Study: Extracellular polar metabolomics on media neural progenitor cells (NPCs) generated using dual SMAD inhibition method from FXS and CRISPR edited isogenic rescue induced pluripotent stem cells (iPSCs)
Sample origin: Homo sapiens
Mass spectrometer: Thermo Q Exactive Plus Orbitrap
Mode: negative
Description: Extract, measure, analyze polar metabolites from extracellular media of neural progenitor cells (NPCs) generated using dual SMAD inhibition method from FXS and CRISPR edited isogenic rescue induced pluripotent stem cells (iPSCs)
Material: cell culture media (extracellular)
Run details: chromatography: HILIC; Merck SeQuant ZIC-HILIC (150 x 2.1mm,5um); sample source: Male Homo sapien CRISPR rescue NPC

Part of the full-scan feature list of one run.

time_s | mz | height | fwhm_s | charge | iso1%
677 | 161.082 | 1.7e5 | 29 | - | -
677 | 120.019 | 1.5e5 | 17 | - | -
677 | 147.029 | 1.3e5 | 32 | - | -
677 | 146.054 | 1.2e5 | 32 | - | -
677 | 132.019 | 1.2e5 | 30 | - | -
677 | 217.073 | 1.0e5 | 9 | - | -
677 | 185.046 | 1.0e5 | 29 | - | -
677 | 224.094 | 9.1e4 | 6 | - | -
677 | 137.046 | 8.6e4 | 10 | - | -
677 | 165.040 | 8.0e4 | 26 | - | -
677 | 122.043 | 7.2e4 | 79 | - | -
677 | 153.055 | 6.0e4 | 6 | - | -
678 | 287.912 | 6.1e4 | 79 | - | -
680 | 294.888 | 2.0e5 | 87 | - | -
680 | 94.003 | 1.5e5 | 12 | - | -
680 | 140.045 | 1.1e5 | 9 | - | -
680 | 100.003 | 7.0e4 | 16 | - | -
680 | 153.030 | 6.1e4 | 29 | - | -
680 | 162.959 | 6.0e4 | 17 | - | -
681 | 94.992 | 4.2e5 | 10 | - | -
681 | 135.030 | 1.7e5 | 12 | - | -
681 | 95.012 | 1.1e5 | 7 | - | -
681 | 179.034 | 7.5e4 | 163 | - | -
681 | 131.044 | 5.9e4 | 7 | - | -
683 | 154.964 | 1.3e5 | 13 | - | -
683 | 155.045 | 6.7e4 | 4 | - | -
684 | 150.970 | 1.0e5 | 9 | - | -
684 | 170.081 | 6.8e4 | 92 | - | -
685 | 148.961 | 8.9e4 | 80 | - | -
685 | 132.029 | 6.8e4 | 10 | - | -
687 | 134.972 | 8.5e4 | 82 | - | -
687 | 185.154 | 7.0e4 | 20 | - | -
687 | 430.836 | 5.8e4 | 84 | - | -
688 | 131.081 | 7.2e4 | 17 | - | -
688 | 163.049 | 6.0e4 | 10 | - | -
691 | 190.061 | 6.1e4 | 7 | - | -
693 | 133.050 | 5.6e5 | 27 | - | -
693 | 144.056 | 2.5e5 | 13 | - | -
693 | 135.030 | 2.1e5 | 22 | - | -
693 | 94.003 | 1.4e5 | 9 | - | -
693 | 172.949 | 1.1e5 | 17 | - | -
693 | 156.056 | 1.1e5 | 19 | - | -
693 | 96.055 | 1.0e5 | 20 | - | -
693 | 146.054 | 9.8e4 | 19 | - | -
693 | 140.045 | 9.6e4 | 22 | - | -
693 | 212.937 | 9.5e4 | 78 | - | -
693 | 165.077 | 9.1e4 | 20 | - | -
693 | 135.066 | 9.0e4 | 20 | - | -
693 | 180.957 | 8.9e4 | 81 | - | -
693 | 132.019 | 8.8e4 | 42 | - | -
693 | 176.046 | 8.4e4 | 30 | - | -
693 | 135.019 | 8.3e4 | 17 | - | -
693 | 149.035 | 8.2e4 | 13 | - | -
693 | 142.040 | 7.9e4 | 13 | - | -
693 | 79.029 | 7.8e4 | 10 | - | -
693 | 98.035 | 7.7e4 | 22 | - | -
693 | 199.073 | 7.6e4 | 19 | - | -
693 | 76.003 | 7.6e4 | 7 | - | -
693 | 172.051 | 7.5e4 | 7 | - | -
693 | 177.041 | 7.5e4 | 20 | - | -
693 | 170.046 | 7.3e4 | 17 | - | -
693 | 117.045 | 7.2e4 | 9 | - | -
693 | 176.082 | 6.8e4 | 7 | - | -
693 | 165.040 | 6.6e4 | 16 | - | -
693 | 167.057 | 6.4e4 | 61 | - | -
693 | 137.071 | 6.3e4 | 38 | - | -
693 | 122.071 | 6.0e4 | 10 | - | -
693 | 218.068 | 5.9e4 | 19 | - | -
693 | 97.003 | 5.8e4 | 7 | - | -
696 | 172.965 | 1.1e5 | 16 | - | -
697 | 133.051 | 5.0e5 | 13 | 1 | 12
697 | 212.094 | 1.4e5 | 19 | - | -
697 | 312.899 | 1.4e5 | 84 | - | -
697 | 147.055 | 9.7e4 | 12 | - | -
697 | 130.035 | 7.4e4 | 123 | - | -
697 | 123.901 | 7.1e4 | 62 | - | -
698 | 370.869 | 2.7e5 | 85 | - | -
698 | 166.017 | 6.4e4 | 42 | - | -
698 | 118.003 | 5.8e4 | 13 | - | -
700 | 118.021 | 6.5e4 | 42 | - | -
701 | 134.051 | 6.4e4 | 10 | - | -
703 | 74.992 | 4.7e5 | 36 | - | -
703 | 134.959 | 1.4e5 | 84 | - | -
703 | 150.041 | 7.2e4 | 100 | - | -
703 | 153.055 | 7.0e4 | 120 | - | -
703 | 122.043 | 6.9e4 | 35 | - | -
703 | 182.046 | 6.0e4 | 7 | - | -
703 | 132.041 | 5.8e4 | 17 | - | -
707 | 286.912 | 3.2e5 | 82 | - | -
707 | 134.041 | 7.6e4 | 7 | - | -
707 | 164.071 | 6.6e4 | 35 | - | -
710 | 238.870 | 3.9e5 | 19 | - | -
710 | 234.872 | 3.5e5 | 20 | - | -
710 | 236.870 | 2.0e5 | 20 | - | -
710 | 135.030 | 1.4e5 | 6 | - | -
710 | 94.982 | 1.3e5 | 9 | - | -
710 | 124.006 | 1.2e5 | 105 | - | -
710 | 315.849 | 1.1e5 | 22 | - | -
710 | 242.873 | 2.0e5 | 20 | - | -
710 | 312.850 | 1.0e5 | 19 | 1 | 10
712 | 240.871 | 5.1e5 | 21 | - | -
712 | 237.871 | 3.7e5 | 20 | - | -
712 | 239.871 | 2.2e5 | 19 | - | -
712 | 318.848 | 1.8e5 | 18 | - | -
712 | 316.848 | 1.4e5 | 19 | - | -
712 | 320.851 | 6.9e4 | 23 | - | -
712 | 317.849 | 6.8e4 | 25 | - | -
713 | 134.017 | 7.2e4 | 85 | - | -
713 | 131.044 | 6.5e4 | 36 | - | -
714 | 119.060 | 1.2e5 | 7 | - | -
714 | 169.051 | 9.1e4 | 33 | - | -
714 | 126.018 | 6.8e4 | 12 | - | -
714 | 176.082 | 6.3e4 | 7 | - | -
716 | 94.992 | 5.2e5 | 23 | - | -
716 | 94.976 | 1.4e5 | 7 | - | -
716 | 172.951 | 1.2e5 | 16 | - | -
716 | 199.073 | 9.4e4 | 7 | - | -
716 | 177.041 | 8.5e4 | 7 | - | -
716 | 191.093 | 8.4e4 | 55 | - | -
716 | 149.035 | 7.2e4 | 33 | - | -
716 | 172.051 | 6.7e4 | 6 | - | -
716 | 155.035 | 6.2e4 | 6 | - | -
716 | 76.003 | 6.2e4 | 6 | - | -
716 | 100.003 | 6.0e4 | 23 | - | -
716 | 162.959 | 5.8e4 | 39 | - | -
720 | 74.992 | 4.3e5 | 52 | - | -
722 | 172.965 | 1.1e5 | 9 | - | -
722 | 147.030 | 1.0e5 | 25 | - | -
722 | 211.073 | 1.0e5 | 38 | - | -
722 | 172.051 | 8.9e4 | 9 | - | -
722 | 185.046 | 8.4e4 | 33 | - | -
722 | 170.046 | 7.5e4 | 42 | - | -
722 | 217.073 | 7.0e4 | 22 | - | -
722 | 181.050 | 6.9e4 | 102 | - | -
722 | 182.046 | 6.8e4 | 9 | - | -
723 | 94.982 | 1.3e5 | 14 | - | -
723 | 392.864 | 8.6e4 | 103 | - | -
723 | 190.017 | 6.0e4 | 14 | - | -
723 | 134.052 | 5.8e4 | 39 | - | -
725 | 198.954 | 6.1e4 | 13 | - | -
726 | 94.982 | 1.4e5 | 12 | - | -
726 | 168.066 | 7.0e4 | 40 | - | -
729 | 152.970 | 9.4e4 | 78 | - | -
729 | 94.984 | 6.3e4 | 9 | - | -
730 | 152.071 | 5.8e4 | 59 | - | -
732 | 172.964 | 9.0e4 | 16 | - | -
733 | 171.941 | 8.2e4 | 13 | - | -
733 | 111.044 | 6.9e4 | 285 | - | -
736 | 88.969 | 6.8e5 | 13 | - | -
739 | 91.029 | 7.1e5 | 45 | - | -
739 | 94.992 | 5.9e5 | 17 | - | -
739 | 135.030 | 2.1e5 | 36 | - | -
739 | 94.976 | 1.4e5 | 12 | - | -
739 | 203.093 | 1.2e5 | 23 | - | -
739 | 156.056 | 1.0e5 | 9 | - | -
739 | 76.003 | 1.0e5 | 7 | - | -
739 | 158.071 | 9.2e4 | 22 | - | -
739 | 137.046 | 8.2e4 | 6 | - | -
739 | 142.040 | 8.2e4 | 7 | - | -
739 | 151.061 | 8.1e4 | 20 | - | -
739 | 215.093 | 7.7e4 | 9 | - | -
739 | 220.083 | 6.2e4 | 6 | - | -
739 | 182.046 | 6.2e4 | 9 | - | -
739 | 218.068 | 6.1e4 | 14 | - | -
739 | 137.060 | 6.0e4 | 25 | - | -
739 | 190.061 | 5.9e4 | 13 | - | -
739 | 122.071 | 5.8e4 | 12 | - | -
739 | 207.051 | 5.8e4 | 7 | - | -
742 | 234.921 | 3.4e5 | 200 | - | -
742 | 172.965 | 1.1e5 | 14 | - | -
742 | 94.970 | 1.1e5 | 13 | - | -
743 | 172.949 | 1.3e5 | 38 | - | -
746 | 152.071 | 6.4e4 | 23 | - | -
748 | 172.951 | 1.4e5 | 38 | - | -
748 | 118.021 | 6.7e4 | 40 | - | -
748 | 72.008 | 5.7e4 | 9 | - | -
751 | 313.186 | 3.3e5 | 22 | 1 | 13
751 | 203.088 | 1.8e5 | 25 | - | -
751 | 185.090 | 1.3e5 | 22 | - | -
751 | 219.066 | 8.1e4 | 26 | - | -
751 | 221.154 | 7.7e4 | 117 | - | -
751 | 243.081 | 7.2e4 | 26 | - | -
751 | 255.040 | 7.0e4 | 25 | - | -
751 | 379.031 | 1.1e5 | 18 | - | -
751 | 457.021 | 6.7e4 | 18 | 1 | 20
752 | 135.030 | 1.6e5 | 6 | - | -
752 | 397.041 | 1.3e5 | 19 | - | -
752 | 166.061 | 1.3e5 | 56 | - | -
752 | 94.003 | 1.1e5 | 19 | - | -
752 | 203.056 | 1.0e5 | 30 | - | -
752 | 177.041 | 9.4e4 | 23 | - | -
752 | 199.073 | 8.8e4 | 13 | - | -
752 | 172.051 | 7.5e4 | 6 | - | -
752 | 137.046 | 7.5e4 | 10 | - | -
752 | 98.035 | 7.4e4 | 10 | - | -
752 | 331.184 | 7.2e4 | 16 | 1 | 22
752 | 153.030 | 7.1e4 | 59 | - | -
752 | 142.040 | 7.1e4 | 12 | - | -
752 | 126.018 | 6.4e4 | 38 | - | -
752 | 155.035 | 6.0e4 | 7 | - | -
753 | 94.992 | 6.7e5 | 13 | - | -
753 | 321.060 | 1.3e5 | 18 | - | -
753 | 146.094 | 1.3e5 | 17 | - | -
753 | 294.179 | 6.2e4 | 287 | - | -
755 | 126.055 | 5.2e5 | 32 | - | -
756 | 94.976 | 1.4e5 | 6 | - | -
761 | 156.943 | 5.0e5 | 220 | - | -
761 | 135.030 | 1.5e5 | 9 | - | -
761 | 171.077 | 6.1e4 | 26 | - | -
761 | 134.052 | 5.8e4 | 14 | - | -
762 | 233.924 | 5.2e5 | 209 | 1 | 13
762 | 172.965 | 1.2e5 | 9 | - | -
762 | 132.029 | 7.6e4 | 23 | - | -
764 | 94.992 | 7.2e5 | 9 | - | -
764 | 95.012 | 1.1e5 | 17 | - | -
764 | 167.034 | 6.2e4 | 19 | - | -
765 | 135.030 | 1.9e5 | 10 | - | -
765 | 147.029 | 1.3e5 | 32 | - | -
765 | 94.003 | 1.3e5 | 7 | - | -
765 | 146.054 | 1.1e5 | 7 | - | -
765 | 170.046 | 7.9e4 | 35 | - | -
765 | 167.057 | 6.0e4 | 35 | - | -
765 | 162.041 | 5.8e4 | 10 | - | -
766 | 133.050 | 5.0e5 | 30 | - | -
766 | 172.949 | 1.4e5 | 23 | - | -
766 | 134.041 | 7.0e4 | 20 | - | -
769 | 94.983 | 1.2e5 | 7 | - | -
769 | 195.050 | 5.8e4 | 94 | - | -
770 | 341.192 | 8.8e4 | 13 | 1 | 12
771 | 94.003 | 9.9e4 | 6 | - | -
771 | 191.019 | 7.2e4 | 78 | - | -
771 | 154.050 | 6.9e4 | 116 | - | -
771 | 100.003 | 5.8e4 | 19 | - | -
772 | 172.951 | 1.5e5 | 6 | - | -
772 | 157.030 | 6.8e4 | 124 | - | -
772 | 152.034 | 6.1e4 | 74 | - | -
772 | 134.040 | 6.1e4 | 7 | - | -
774 | 343.064 | 6.3e4 | 66 | - | -
775 | 94.976 | 1.3e5 | 13 | - | -
775 | 118.050 | 1.2e5 | 175 | - | -
775 | 366.053 | 6.8e4 | 88 | - | -
775 | 515.221 | 1.8e5 | 5 | - | -
775 | 377.086 | 8.7e4 | 6 | - | -
775 | 404.105 | 8.6e4 | 6 | - | -
776 | 229.062 | 9.1e4 | 30 | - | -
776 | 163.049 | 6.2e4 | 139 | - | -
778 | 169.097 | 3.6e5 | 78 | - | -
778 | 195.085 | 3.4e5 | 33 | - | -
778 | 213.084 | 1.5e5 | 32 | - | -
778 | 135.030 | 1.3e5 | 7 | - | -
778 | 369.186 | 9.4e4 | 23 | - | -
778 | 170.081 | 6.7e4 | 150 | - | -
778 | 137.060 | 6.1e4 | 48 | - | -
778 | 565.293 | 7.2e4 | 22 | - | -
779 | 147.029 | 8.0e4 | 17 | - | -
779 | 137.046 | 7.3e4 | 7 | - | -
779 | 115.050 | 6.4e4 | 45 | - | -
779 | 122.060 | 5.7e4 | 32 | - | -
780 | 543.296 | 1.5e5 | 16 | 1 | 36
781 | 132.029 | 1.5e5 | 33 | - | -
781 | 178.058 | 1.5e5 | 29 | - | -
781 | 695.440 | 1.2e5 | 15 | - | -
781 | 485.027 | 1.1e5 | 26 | 1 | 22
782 | 156.077 | 5.7e5 | 22 | - | -
782 | 134.017 | 5.8e4 | 14 | - | -
782 | 521.328 | 4.2e5 | 14 | - | -
784 | 174.101 | 3.0e5 | 20 | - | -
784 | 132.085 | 2.9e5 | 22 | - | -
784 | 347.216 | 2.8e5 | 16 | - | -
784 | 347.070 | 1.5e5 | 23 | 1 | 10
785 | 173.096 | 1.3e5 | 17 | - | -
785 | 522.331 | 8.9e4 | 16 | - | -
785 | 384.192 | 6.8e4 | 30 | - | -
787 | 173.097 | 1.1e5 | 10 | - | -
787 | 94.971 | 8.3e4 | 16 | - | -
788 | 213.078 | 8.8e4 | 87 | - | -
788 | 162.030 | 7.4e4 | 22 | - | -
788 | 182.046 | 6.8e4 | 10 | - | -
789 | 130.040 | 6.0e5 | 16 | - | -
789 | 133.050 | 5.4e5 | 43 | - | -
789 | 172.062 | 2.8e5 | 20 | - | -
789 | 119.024 | 2.6e5 | 16 | - | -
789 | 146.035 | 2.5e5 | 10 | - | -
789 | 173.046 | 2.5e5 | 32 | - | -
789 | 116.024 | 2.0e5 | 10 | - | -
789 | 164.046 | 1.9e5 | 16 | - | -
789 | 154.061 | 1.9e5 | 39 | - | -
789 | 135.030 | 1.8e5 | 12 | - | -
789 | 210.078 | 1.6e5 | 16 | - | -
789 | 200.093 | 1.2e5 | 27 | - | -
789 | 161.082 | 1.2e5 | 32 | - | -
789 | 147.030 | 1.2e5 | 16 | - | -
789 | 158.035 | 1.2e5 | 16 | - | -
789 | 200.057 | 1.2e5 | 24 | - | -
789 | 172.964 | 1.2e5 | 19 | - | -
789 | 199.073 | 1.1e5 | 16 | - | -
789 | 132.019 | 1.1e5 | 10 | - | -
789 | 205.072 | 1.1e5 | 42 | - | -
789 | 211.073 | 1.1e5 | 16 | - | -
789 | 140.045 | 1.0e5 | 12 | - | -
789 | 89.013 | 9.8e4 | 32 | - | -
789 | 203.093 | 9.7e4 | 16 | - | -
789 | 76.003 | 9.6e4 | 26 | - | -
789 | 165.077 | 9.4e4 | 58 | - | -
789 | 155.035 | 9.1e4 | 6 | - | -
789 | 149.035 | 9.1e4 | 32 | - | -
789 | 110.043 | 9.0e4 | 12 | - | -
789 | 191.093 | 8.9e4 | 30 | - | -
789 | 158.071 | 8.9e4 | 26 | - | -
789 | 135.019 | 8.6e4 | 55 | - | -
789 | 151.061 | 8.5e4 | 24 | - | -
789 | 98.035 | 8.0e4 | 26 | - | -
789 | 142.040 | 8.0e4 | 32 | - | -
789 | 185.046 | 7.8e4 | 14 | - | -
789 | 118.003 | 7.5e4 | 13 | - | -
789 | 176.082 | 7.2e4 | 27 | - | -
789 | 172.051 | 7.1e4 | 10 | - | -
789 | 84.019 | 7.0e4 | 9 | - | -
789 | 79.029 | 6.9e4 | 6 | - | -
789 | 180.077 | 6.8e4 | 10 | - | -
789 | 201.089 | 6.3e4 | 7 | - | -
789 | 153.030 | 6.3e4 | 48 | - | -
789 | 149.054 | 6.0e4 | 7 | - | -
789 | 190.061 | 5.7e4 | 9 | - | -
791 | 138.030 | 1.2e5 | 16 | - | -
791 | 176.046 | 1.1e5 | 33 | - | -
791 | 193.090 | 1.0e5 | 68 | - | -
791 | 177.041 | 7.6e4 | 10 | - | -
791 | 94.040 | 6.7e4 | 6 | - | -
791 | 115.014 | 6.4e4 | 9 | - | -
791 | 123.030 | 5.8e4 | 9 | - | -
792 | 94.003 | 1.4e5 | 9 | - | -
794 | 172.950 | 1.3e5 | 33 | - | -
794 | 110.071 | 1.2e5 | 43 | - | -
795 | 155.946 | 6.9e5 | 221 | - | -
795 | 93.000 | 6.8e4 | 29 | - | -
795 | 253.077 | 6.6e4 | 37 | - | -
795 | 114.933 | 5.7e4 | 29 | - | -
797 | 272.883 | 1.9e5 | 35 | - | -
797 | 191.019 | 7.0e4 | 23 | - | -
797 | 235.078 | 6.6e4 | 39 | - | -
798 | 195.905 | 2.2e5 | 45 | - | -
798 | 172.965 | 1.2e5 | 23 | - | -
798 | 139.003 | 6.2e4 | 9 | - | -
801 | 313.931 | 7.8e4 | 56 | - | -
801 | 131.044 | 5.9e4 | 30 | - | -
802 | 306.077 | 6.2e4 | 50 | - | -
804 | 135.030 | 1.7e5 | 10 | - | -
804 | 130.035 | 7.2e4 | 46 | - | -
804 | 134.052 | 5.9e4 | 7 | - | -
804 | 167.034 | 5.8e4 | 43 | - | -
805 | 135.019 | 8.6e4 | 14 | - | -
805 | 147.030 | 8.5e4 | 6 | - | -
805 | 79.029 | 7.8e4 | 12 | - | -
805 | 137.046 | 6.6e4 | 9 | - | -
805 | 84.019 | 6.3e4 | 6 | - | -
805 | 155.035 | 6.1e4 | 17 | - | -
805 | 94.040 | 6.0e4 | 6 | - | -
807 | 175.953 | 7.7e4 | 183 | - | -
807 | 220.101 | 6.3e4 | 23 | - | -
808 | 74.992 | 4.5e5 | 65 | - | -
808 | 126.019 | 6.6e4 | 42 | - | -
808 | 157.030 | 5.8e4 | 36 | - | -
810 | 293.891 | 2.4e5 | 101 | - | -
810 | 94.976 | 1.6e5 | 6 | - | -
810 | 172.950 | 1.3e5 | 12 | - | -
810 | 134.041 | 8.2e4 | 7 | - | -
810 | 102.026 | 6.1e4 | 154 | - | -
811 | 112.936 | 7.0e5 | 13 | - | -
811 | 294.888 | 1.7e5 | 95 | - | -
811 | 135.030 | 1.2e5 | 9 | - | -
812 | 370.869 | 2.2e5 | 91 | - | -
812 | 94.971 | 9.5e4 | 7 | - | -
814 | 147.030 | 8.7e4 | 7 | - | -
814 | 192.911 | 7.8e4 | 62 | - | -
814 | 98.035 | 6.4e4 | 7 | - | -
814 | 78.973 | 5.8e4 | 27 | - | -
815 | 94.982 | 1.5e5 | 10 | - | -
815 | 209.009 | 7.1e4 | 62 | - | -
815 | 134.972 | 6.8e4 | 51 | - | -
818 | 172.950 | 1.2e5 | 22 | - | -
818 | 134.017 | 7.3e4 | 22 | - | -
818 | 191.019 | 6.6e4 | 101 | - | -
820 | 134.052 | 6.2e4 | 27 | - | -
820 | 180.066 | 5.8e4 | 118 | - | -
824 | 94.983 | 1.6e5 | 4 | - | -
826 | 286.912 | 2.3e5 | 125 | - | -
827 | 238.987 | 7.7e4 | 13 | - | -
827 | 180.957 | 7.7e4 | 64 | - | -
828 | 118.021 | 8.9e4 | 17 | - | -
828 | 164.071 | 8.5e4 | 144 | - | -
830 | 133.050 | 5.3e5 | 19 | - | -
830 | 94.003 | 9.1e4 | 9 | - | -
830 | 91.039 | 7.1e4 | 152 | - | -
830 | 97.003 | 6.8e4 | 7 | - | -
830 | 189.041 | 6.1e4 | 7 | - | -
830 | 252.930 | 5.9e4 | 90 | - | -
831 | 312.899 | 1.2e5 | 91 | - | -
831 | 212.937 | 7.1e4 | 75 | - | -
833 | 148.961 | 7.3e4 | 116 | - | -
